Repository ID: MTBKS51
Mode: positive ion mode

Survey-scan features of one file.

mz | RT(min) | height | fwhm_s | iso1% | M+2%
675.515 | 16.87 | 6.8e1 | 4 | - | -
832.628 | 16.87 | 5.1e1 | 5 | - | -
435.373 | 16.88 | 1.6e2 | 9 | - | -
689.678 | 16.88 | 9.0e1 | 11 | - | -
418.339 | 16.88 | 7.4e1 | 10 | - | -
352.302 | 16.88 | 6.5e1 | 12 | - | -
441.383 | 16.89 | 1.9e2 | 5 | - | -
483.468 | 16.89 | 1.6e2 | 9 | - | -
663.665 | 16.89 | 1.3e2 | 4 | - | -
471.374 | 16.89 | 1.2e2 | 8 | - | -
404.320 | 16.89 | 6.7e1 | 5 | - | -
571.605 | 16.89 | 6.0e1 | 4 | - | -
637.646 | 16.90 | 1.7e2 | 32 | - | -
711.621 | 16.90 | 8.9e1 | 6 | - | -
357.266 | 16.90 | 8.3e1 | 4 | - | -
617.467 | 16.90 | 6.9e1 | 6 | - | -
772.618 | 16.90 | 6.3e1 | 4 | - | -
688.515 | 16.90 | 5.8e1 | 7 | - | -
712.637 | 16.90 | 1.6e2 | 3 | - | -
354.302 | 16.90 | 8.8e1 | 11 | - | -
703.551 | 16.90 | 8.3e1 | 3 | - | -
665.534 | 16.90 | 8.0e1 | 6 | - | -
511.399 | 16.90 | 6.0e1 | 6 | - | -
291.258 | 16.90 | 5.1e1 | 8 | - | -
365.299 | 16.90 | 4.7e1 | 4 | - | -
584.508 | 16.91 | 2.0e2 | 5 | - | -
541.445 | 16.91 | 1.2e2 | 6 | - | -
624.539 | 16.91 | 1.1e2 | 8 | - | -
485.489 | 16.91 | 8.5e1 | 7 | - | -
454.375 | 16.92 | 1.3e2 | 5 | - | -
652.565 | 16.92 | 1.1e2 | 4 | - | -
638.541 | 16.92 | 1.0e2 | 5 | - | -
398.369 | 16.92 | 8.9e1 | 4 | - | -
456.363 | 16.92 | 5.7e1 | 4 | - | -
1068.958 | 16.92 | 5.2e1 | 5 | - | -
455.406 | 16.93 | 1.7e2 | 3 | - | -
710.652 | 16.93 | 9.9e1 | 3 | - | -
653.678 | 16.93 | 9.2e1 | 5 | - | -
664.560 | 16.94 | 1.3e2 | 6 | - | -
713.650 | 16.94 | 7.2e1 | 7 | - | -
732.737 | 16.94 | 7.2e1 | 11 | - | -
772.496 | 16.95 | 1.9e2 | 4 | 51 | -
501.402 | 16.95 | 1.9e2 | 4 | - | -
703.418 | 16.95 | 1.8e2 | 5 | - | -
688.671 | 16.95 | 1.8e2 | 19 | - | -
810.553 | 16.95 | 1.6e2 | 4 | - | -
702.533 | 16.95 | 1.3e2 | 5 | - | -
651.670 | 16.95 | 1.2e2 | 4 | - | -
673.649 | 16.95 | 1.2e2 | 4 | - | -
789.482 | 16.95 | 1.1e2 | 4 | - | -
837.552 | 16.95 | 6.6e1 | 4 | - | -
667.699 | 16.95 | 6.5e1 | 10 | - | -
822.530 | 16.95 | 6.4e1 | 3 | - | -
847.571 | 16.95 | 1.8e2 | 4 | - | -
732.458 | 16.95 | 1.7e2 | 4 | - | -
686.657 | 16.95 | 1.6e2 | 7 | - | -
692.420 | 16.95 | 1.3e2 | 4 | - | -
696.643 | 16.95 | 1.1e2 | 4 | - | -
725.382 | 16.95 | 1.1e2 | 3 | - | -
446.376 | 16.95 | 1.1e2 | 2 | - | -
671.628 | 16.95 | 1.0e2 | 5 | - | -
712.461 | 16.95 | 1.0e2 | 4 | - | -
762.470 | 16.95 | 6.8e1 | 3 | - | -
414.406 | 16.95 | 5.8e1 | 5 | - | -
541.428 | 16.96 | 1.7e2 | 3 | - | -
752.499 | 16.96 | 1.6e2 | 5 | 52 | -
663.399 | 16.96 | 1.5e2 | 3 | - | -
651.543 | 16.96 | 1.4e2 | 4 | 67 | -
584.620 | 16.96 | 1.2e2 | 4 | - | -
805.463 | 16.96 | 1.2e2 | 4 | - | -
734.432 | 16.96 | 9.9e1 | 3 | - | -
718.712 | 16.96 | 9.6e1 | 10 | 60 | -
368.329 | 16.96 | 7.6e1 | 3 | - | -
471.470 | 16.96 | 6.0e1 | 7 | - | -
599.541 | 16.97 | 1.5e2 | 4 | - | -
714.679 | 16.97 | 1.0e2 | 12 | - | -
694.717 | 16.97 | 9.2e1 | 5 | - | -
759.419 | 16.97 | 7.8e1 | 3 | - | -
952.600 | 16.97 | 7.7e1 | 3 | - | -
1084.839 | 16.98 | 1.6e2 | 3 | 71 | -
665.552 | 16.98 | 9.6e1 | 3 | - | -
427.410 | 16.98 | 7.6e1 | 5 | - | -
703.217 | 16.99 | 1.8e2 | 3 | - | -
470.374 | 16.99 | 9.3e1 | 7 | - | -
383.339 | 16.99 | 9.0e1 | 7 | - | -
724.663 | 16.99 | 8.2e1 | 9 | - | -
652.659 | 17.00 | 1.8e2 | 4 | - | -
669.613 | 17.00 | 1.2e2 | 4 | - | -
610.188 | 17.00 | 8.7e1 | 7 | - | -
720.735 | 17.00 | 6.7e1 | 8 | - | -
571.477 | 17.01 | 1.9e2 | 15 | - | -
384.360 | 17.01 | 9.1e1 | 4 | - | -
661.500 | 17.01 | 6.5e1 | 4 | - | -
651.534 | 17.01 | 1.1e2 | 8 | - | -
975.545 | 17.01 | 8.6e1 | 7 | - | -
527.434 | 17.02 | 1.7e2 | 43 | - | -
392.310 | 17.02 | 1.5e2 | 6 | - | -
968.639 | 17.02 | 1.2e2 | 9 | - | -
486.402 | 17.02 | 1.1e2 | 16 | - | -
683.633 | 17.02 | 8.0e1 | 5 | - | -
928.563 | 17.03 | 1.7e2 | 7 | 64 | -
655.580 | 17.03 | 1.5e2 | 3 | - | -
422.377 | 17.03 | 1.5e2 | 21 | - | -
569.456 | 17.03 | 1.5e2 | 4 | - | -
673.641 | 17.03 | 1.4e2 | 31 | - | -
716.705 | 17.03 | 1.2e2 | 5 | - | -
689.676 | 17.03 | 1.1e2 | 9 | - | -
444.364 | 17.03 | 8.6e1 | 6 | - | -
413.285 | 17.03 | 8.1e1 | 6 | - | -
730.716 | 17.03 | 8.0e1 | 10 | - | -
416.320 | 17.03 | 7.2e1 | 6 | - | -
537.172 | 17.03 | 7.1e1 | 4 | - | -
500.425 | 17.04 | 1.6e2 | 12 | - | -
659.632 | 17.04 | 1.6e2 | 15 | - | -
583.482 | 17.04 | 1.4e2 | 15 | - | -
665.673 | 17.04 | 1.3e2 | 13 | - | -
312.332 | 17.04 | 1.1e2 | 3 | - | -
352.311 | 17.04 | 7.2e1 | 24 | - | -
545.480 | 17.05 | 2.0e2 | 12 | - | -
587.527 | 17.05 | 1.9e2 | 7 | - | -
570.593 | 17.05 | 1.8e2 | 14 | - | -
540.447 | 17.05 | 1.7e2 | 5 | - | -
509.370 | 17.05 | 1.6e2 | 4 | - | -
696.632 | 17.05 | 1.4e2 | 15 | - | -
702.542 | 17.05 | 1.4e2 | 9 | 70 | -
681.593 | 17.05 | 9.9e1 | 4 | - | -
539.433 | 17.05 | 9.0e1 | 4 | - | -
969.648 | 17.05 | 9.0e1 | 5 | - | -
610.193 | 17.05 | 8.7e1 | 8 | - | -
889.554 | 17.05 | 8.7e1 | 4 | - | -
713.661 | 17.05 | 7.9e1 | 5 | - | -
711.639 | 17.05 | 7.7e1 | 6 | - | -
716.561 | 17.05 | 7.6e1 | 3 | - | -
853.471 | 17.05 | 6.2e1 | 6 | - | -
559.493 | 17.06 | 1.9e2 | 8 | - | -
435.374 | 17.06 | 1.6e2 | 19 | - | -
702.690 | 17.06 | 1.4e2 | 26 | 57 | -
380.331 | 17.06 | 1.3e2 | 42 | - | -
663.486 | 17.06 | 9.2e1 | 4 | - | -
1014.903 | 17.06 | 6.1e1 | 4 | - | -
447.371 | 17.06 | 2.0e2 | 12 | - | -
712.639 | 17.06 | 1.9e2 | 28 | - | -
629.578 | 17.06 | 1.8e2 | 10 | - | -
627.547 | 17.06 | 1.7e2 | 8 | - | -
481.340 | 17.06 | 1.7e2 | 4 | - | -
425.387 | 17.06 | 1.7e2 | 50 | - | -
601.554 | 17.06 | 1.7e2 | 6 | - | -
471.374 | 17.06 | 1.4e2 | 6 | - | -
369.326 | 17.06 | 1.1e2 | 35 | - | -
367.318 | 17.06 | 9.6e1 | 9 | - | -
691.690 | 17.06 | 9.3e1 | 6 | - | -
377.302 | 17.06 | 9.3e1 | 8 | - | -
497.386 | 17.06 | 9.1e1 | 4 | - | -
893.491 | 17.06 | 8.3e1 | 5 | - | -
442.353 | 17.06 | 7.2e1 | 4 | - | -
460.390 | 17.07 | 1.7e2 | 30 | - | -
426.407 | 17.07 | 1.6e2 | 33 | - | -
415.310 | 17.07 | 1.3e2 | 9 | - | -
933.530 | 17.07 | 1.1e2 | 10 | 60 | -
357.264 | 17.07 | 1.0e2 | 7 | - | -
416.326 | 17.07 | 7.4e1 | 12 | - | -
1082.974 | 17.07 | 6.8e1 | 4 | - | -
1018.883 | 17.07 | 6.3e1 | 4 | - | -
728.644 | 17.08 | 1.5e2 | 4 | - | -
714.666 | 17.08 | 1.5e2 | 4 | - | -
666.690 | 17.08 | 1.4e2 | 14 | - | -
639.526 | 17.08 | 1.2e2 | 6 | - | -
744.590 | 17.08 | 1.0e2 | 11 | - | -
370.344 | 17.08 | 7.8e1 | 3 | - | -
705.528 | 17.08 | 7.8e1 | 4 | - | -
986.878 | 17.08 | 6.6e1 | 5 | - | -
1036.913 | 17.08 | 6.5e1 | 7 | - | -
720.738 | 17.08 | 6.3e1 | 3 | - | -
659.628 | 17.09 | 1.8e2 | 13 | - | -
422.377 | 17.09 | 1.8e2 | 7 | - | -
692.697 | 17.09 | 1.5e2 | 16 | - | -
669.600 | 17.09 | 1.4e2 | 9 | - | -
525.427 | 17.09 | 1.2e2 | 7 | - | -
533.377 | 17.09 | 8.0e1 | 11 | - | -
701.550 | 17.09 | 7.3e1 | 9 | - | -
1042.943 | 17.09 | 6.9e1 | 8 | - | -
998.878 | 17.09 | 6.5e1 | 5 | - | -
1094.983 | 17.09 | 5.3e1 | 5 | - | -
682.629 | 17.10 | 1.8e2 | 21 | - | -
611.630 | 17.10 | 1.7e2 | 29 | - | -
501.422 | 17.10 | 1.7e2 | 5 | - | -
653.548 | 17.10 | 1.0e2 | 7 | - | -
611.519 | 17.10 | 9.2e1 | 4 | - | -
790.602 | 17.10 | 7.8e1 | 6 | - | -
1022.900 | 17.10 | 5.7e1 | 5 | - | -
742.712 | 17.10 | 5.7e1 | 6 | - | -
671.602 | 17.11 | 1.7e2 | 6 | - | -
513.526 | 17.11 | 1.6e2 | 33 | - | -
514.538 | 17.11 | 1.5e2 | 6 | - | -
639.656 | 17.11 | 1.3e2 | 6 | - | -
458.377 | 17.11 | 1.1e2 | 9 | - | -
718.710 | 17.11 | 9.8e1 | 4 | - | -
368.331 | 17.11 | 9.1e1 | 4 | - | -
677.516 | 17.11 | 7.9e1 | 7 | - | -
569.587 | 17.12 | 2.0e2 | 10 | - | -
555.574 | 17.12 | 1.9e2 | 14 | - | -
643.590 | 17.12 | 1.8e2 | 12 | - | -
455.429 | 17.12 | 1.6e2 | 5 | - | -
651.665 | 17.12 | 1.5e2 | 11 | - | -
499.507 | 17.12 | 1.3e2 | 12 | - | -
442.436 | 17.12 | 1.3e2 | 28 | - | -
357.271 | 17.12 | 1.2e2 | 14 | - | -
746.589 | 17.12 | 1.0e2 | 4 | - | -
472.494 | 17.12 | 8.5e1 | 6 | - | -
704.556 | 17.12 | 7.1e1 | 7 | - | -
470.470 | 17.12 | 1.8e2 | 26 | - | -
568.460 | 17.12 | 1.6e2 | 13 | - | -
570.603 | 17.12 | 1.6e2 | 16 | - | -
556.588 | 17.12 | 1.5e2 | 6 | - | -
680.700 | 17.12 | 1.5e2 | 19 | - | -
500.422 | 17.12 | 1.3e2 | 4 | - | -
457.363 | 17.12 | 1.1e2 | 8 | - | -
667.699 | 17.12 | 7.8e1 | 4 | - | -
413.387 | 17.12 | 7.8e1 | 22 | - | -
703.687 | 17.12 | 7.8e1 | 3 | - | -
427.314 | 17.12 | 7.3e1 | 6 | - | -
976.850 | 17.12 | 6.7e1 | 8 | - | -
1054.957 | 17.12 | 5.5e1 | 5 | - | -
690.683 | 17.13 | 2.0e2 | 38 | - | -
657.587 | 17.13 | 1.9e2 | 5 | - | -
543.463 | 17.13 | 1.9e2 | 11 | - | -
405.324 | 17.13 | 1.9e2 | 22 | - | -
663.661 | 17.13 | 1.7e2 | 28 | - | -
431.343 | 17.13 | 9.8e1 | 5 | - | -
729.696 | 17.13 | 6.2e1 | 5 | - | -
994.858 | 17.13 | 5.5e1 | 6 | - | -
585.502 | 17.14 | 1.7e2 | 10 | - | -
381.326 | 17.14 | 1.7e2 | 59 | - | -
499.405 | 17.14 | 1.6e2 | 20 | - | -
471.378 | 17.14 | 1.3e2 | 3 | - | -
540.441 | 17.14 | 1.3e2 | 11 | - | -
411.368 | 17.14 | 1.3e2 | 49 | - | -
500.519 | 17.14 | 1.1e2 | 24 | - | -
714.691 | 17.14 | 1.1e2 | 5 | - | -
368.321 | 17.14 | 9.1e1 | 5 | - | -
486.510 | 17.14 | 7.6e1 | 4 | - | -
402.306 | 17.14 | 7.1e1 | 14 | - | -
1052.926 | 17.14 | 6.2e1 | 4 | - | -
559.501 | 17.15 | 1.9e2 | 20 | - | -
456.454 | 17.15 | 1.5e2 | 7 | - | -
383.340 | 17.15 | 1.4e2 | 38 | - | -
699.624 | 17.15 | 1.4e2 | 6 | - | -
499.513 | 17.15 | 1.0e2 | 6 | - | -
354.303 | 17.15 | 1.0e2 | 11 | - | -
430.346 | 17.15 | 7.8e1 | 12 | - | -
745.596 | 17.15 | 7.5e1 | 2 | - | -
557.587 | 17.15 | 6.5e1 | 12 | - | -
389.296 | 17.15 | 6.3e1 | 5 | - | -
668.612 | 17.16 | 1.9e2 | 24 | - | -
498.407 | 17.16 | 1.9e2 | 22 | - | -
469.454 | 17.16 | 1.8e2 | 12 | - | -
555.453 | 17.16 | 1.5e2 | 4 | - | -
704.699 | 17.16 | 1.5e2 | 20 | 56 | -
403.309 | 17.16 | 1.3e2 | 30 | - | -
442.443 | 17.16 | 1.1e2 | 4 | - | -
691.680 | 17.16 | 1.0e2 | 8 | - | -
700.550 | 17.16 | 9.9e1 | 4 | - | -
732.721 | 17.16 | 8.2e1 | 6 | - | -
404.328 | 17.16 | 8.2e1 | 15 | - | -
728.589 | 17.16 | 7.2e1 | 4 | - | -
661.488 | 17.16 | 6.8e1 | 7 | - | -
514.441 | 17.17 | 1.8e2 | 23 | - | -
651.657 | 17.17 | 1.6e2 | 9 | - | -
458.379 | 17.17 | 1.2e2 | 8 | - | -
714.680 | 17.17 | 1.2e2 | 6 | - | -
639.519 | 17.17 | 1.1e2 | 5 | - | -
718.718 | 17.17 | 1.0e2 | 4 | - | -
273.174 | 17.17 | 9.3e1 | 8 | - | -
542.578 | 17.17 | 9.0e1 | 3 | - | -
770.575 | 17.17 | 8.8e1 | 4 | - | -
707.507 | 17.17 | 6.0e1 | 5 | - | -
658.510 | 17.17 | 1.5e2 | 37 | - | -
415.311 | 17.17 | 1.4e2 | 16 | - | -
689.554 | 17.17 | 1.2e2 | 3 | - | -
511.398 | 17.17 | 9.2e1 | 9 | - | -
754.679 | 17.17 | 8.7e1 | 7 | - | -
705.543 | 17.17 | 7.8e1 | 4 | - | -
1012.898 | 17.17 | 6.1e1 | 12 | - | -
661.646 | 17.18 | 2.0e2 | 55 | - | -
557.467 | 17.18 | 1.9e2 | 4 | - | -
527.541 | 17.18 | 1.8e2 | 41 | - | -
652.562 | 17.18 | 1.2e2 | 13 | - | -
964.797 | 17.18 | 7.4e1 | 4 | - | -
1014.905 | 17.18 | 6.4e1 | 5 | - | -
1094.970 | 17.18 | 5.7e1 | 5 | - | -
392.314 | 17.19 | 1.2e2 | 4 | - | -
710.644 | 17.19 | 1.1e2 | 4 | - | -
428.423 | 17.19 | 1.1e2 | 11 | - | -
626.655 | 17.19 | 9.8e1 | 5 | - | -
745.578 | 17.19 | 7.0e1 | 5 | - | -
732.517 | 17.19 | 6.5e1 | 3 | - | -
459.366 | 17.20 | 2.0e2 | 31 | - | -
629.578 | 17.20 | 1.8e2 | 10 | - | -
394.344 | 17.20 | 1.6e2 | 39 | - | -
655.586 | 17.20 | 1.5e2 | 6 | - | -
673.643 | 17.20 | 1.5e2 | 11 | - | -
569.466 | 17.20 | 1.5e2 | 5 | - | -
708.526 | 17.20 | 1.5e2 | 6 | - | -
471.370 | 17.20 | 1.3e2 | 4 | - | -
102.094 | 17.20 | 8.9e1 | 79 | - | -
485.499 | 17.20 | 8.8e1 | 12 | - | -
738.659 | 17.20 | 6.8e1 | 6 | - | -
611.626 | 17.21 | 2.0e2 | 3 | - | -
666.685 | 17.21 | 1.5e2 | 8 | - | -
680.489 | 17.21 | 1.4e2 | 5 | - | -
429.330 | 17.21 | 1.3e2 | 7 | - | -
403.308 | 17.21 | 1.1e2 | 25 | - | -
731.500 | 17.21 | 1.1e2 | 3 | - | -
418.341 | 17.21 | 1.0e2 | 26 | - | -
497.391 | 17.21 | 8.5e1 | 5 | - | -
571.604 | 17.21 | 6.9e1 | 10 | - | -
675.516 | 17.21 | 6.5e1 | 6 | - | -
355.306 | 17.21 | 6.4e1 | 8 | - | -
789.617 | 17.21 | 6.1e1 | 5 | - | -
1050.923 | 17.21 | 5.9e1 | 5 | - | -
1038.911 | 17.21 | 5.7e1 | 3 | - | -
470.468 | 17.22 | 2.0e2 | 23 | - | -
426.409 | 17.22 | 1.7e2 | 25 | - | -
483.474 | 17.22 | 1.7e2 | 12 | - | -
716.695 | 17.22 | 1.4e2 | 11 | 49 | -
747.546 | 17.22 | 1.4e2 | 6 | 51 | -
472.393 | 17.22 | 1.3e2 | 52 | - | -
368.328 | 17.22 | 1.2e2 | 6 | - | -
499.505 | 17.22 | 1.1e2 | 8 | - | -
766.567 | 17.22 | 9.7e1 | 3 | - | -
701.680 | 17.22 | 8.6e1 | 6 | - | -
685.440 | 17.22 | 7.8e1 | 4 | - | -
772.606 | 17.22 | 6.1e1 | 4 | - | -
559.499 | 17.23 | 1.9e2 | 11 | - | -
599.526 | 17.23 | 1.7e2 | 15 | - | -
641.566 | 17.23 | 1.6e2 | 5 | - | -
625.647 | 17.23 | 1.4e2 | 46 | - | -
514.541 | 17.23 | 1.2e2 | 8 | - | -
701.556 | 17.23 | 7.8e1 | 3 | - | -
377.304 | 17.23 | 6.8e1 | 7 | - | -
404.322 | 17.23 | 6.7e1 | 5 | - | -
485.494 | 17.23 | 1.0e2 | 18 | - | -
679.693 | 17.23 | 9.0e1 | 7 | - | -
414.413 | 17.23 | 7.9e1 | 4 | - | -
711.649 | 17.23 | 7.7e1 | 8 | - | -
273.176 | 17.23 | 7.7e1 | 6 | - | -
413.287 | 17.23 | 6.5e1 | 9 | - | -
481.347 | 17.23 | 5.3e1 | 3 | - | -
601.545 | 17.24 | 1.8e2 | 4 | - | -
426.413 | 17.24 | 1.6e2 | 5 | - | -
555.456 | 17.24 | 1.2e2 | 5 | - | -
666.581 | 17.24 | 9.4e1 | 3 | - | -
1040.922 | 17.24 | 6.9e1 | 14 | - | -
980.829 | 17.24 | 6.5e1 | 3 | - | -
597.490 | 17.25 | 1.3e2 | 8 | - | -
596.498 | 17.26 | 1.7e2 | 6 | - | -
700.670 | 17.26 | 1.5e2 | 3 | - | -
653.557 | 17.26 | 1.2e2 | 5 | - | -
693.705 | 17.26 | 8.1e1 | 17 | - | -
587.534 | 17.27 | 1.9e2 | 13 | - | -
440.425 | 17.27 | 1.8e2 | 5 | - | -
500.422 | 17.27 | 1.6e2 | 11 | - | -
392.315 | 17.27 | 1.1e2 | 2 | - | -
653.681 | 17.27 | 1.1e2 | 29 | - | -
746.582 | 17.27 | 1.1e2 | 5 | - | -
730.721 | 17.27 | 8.4e1 | 12 | - | -
471.477 | 17.27 | 7.5e1 | 14 | - | -
1038.922 | 17.27 | 6.5e1 | 6 | - | -
545.483 | 17.28 | 2.0e2 | 14 | - | -
395.341 | 17.28 | 1.9e2 | 44 | - | -
501.424 | 17.28 | 1.7e2 | 6 | - | -
428.422 | 17.28 | 1.1e2 | 17 | - | -
689.679 | 17.28 | 1.1e2 | 15 | - | -
444.358 | 17.28 | 1.1e2 | 17 | - | -
368.323 | 17.28 | 1.0e2 | 3 | - | -
659.510 | 17.28 | 8.2e1 | 12 | - | -
936.771 | 17.28 | 6.9e1 | 5 | - | -
1036.911 | 17.28 | 6.3e1 | 9 | - | -
489.419 | 17.28 | 1.9e2 | 3 | - | -
613.547 | 17.28 | 1.6e2 | 5 | - | -
455.434 | 17.28 | 1.5e2 | 4 | - | -
710.650 | 17.28 | 1.2e2 | 22 | - | -
382.347 | 17.28 | 1.2e2 | 40 | - | -
367.314 | 17.28 | 8.3e1 | 3 | - | -
469.351 | 17.28 | 8.1e1 | 7 | - | -
998.875 | 17.28 | 7.3e1 | 9 | - | -
527.538 | 17.29 | 1.7e2 | 6 | - | -
412.393 | 17.29 | 1.4e2 | 32 | - | -
699.637 | 17.29 | 1.2e2 | 5 | - | -
542.565 | 17.29 | 1.2e2 | 8 | - | -
680.601 | 17.29 | 9.4e1 | 5 | - | -
747.576 | 17.29 | 8.8e1 | 4 | - | -
413.392 | 17.29 | 8.5e1 | 9 | - | -
455.349 | 17.29 | 7.6e1 | 4 | - | -
533.380 | 17.29 | 7.1e1 | 5 | - | -
416.322 | 17.29 | 7.1e1 | 10 | - | -
405.324 | 17.30 | 1.8e2 | 8 | - | -
498.401 | 17.30 | 1.8e2 | 4 | - | -
675.661 | 17.30 | 1.2e2 | 2 | - | -
392.318 | 17.30 | 1.2e2 | 18 | - | -
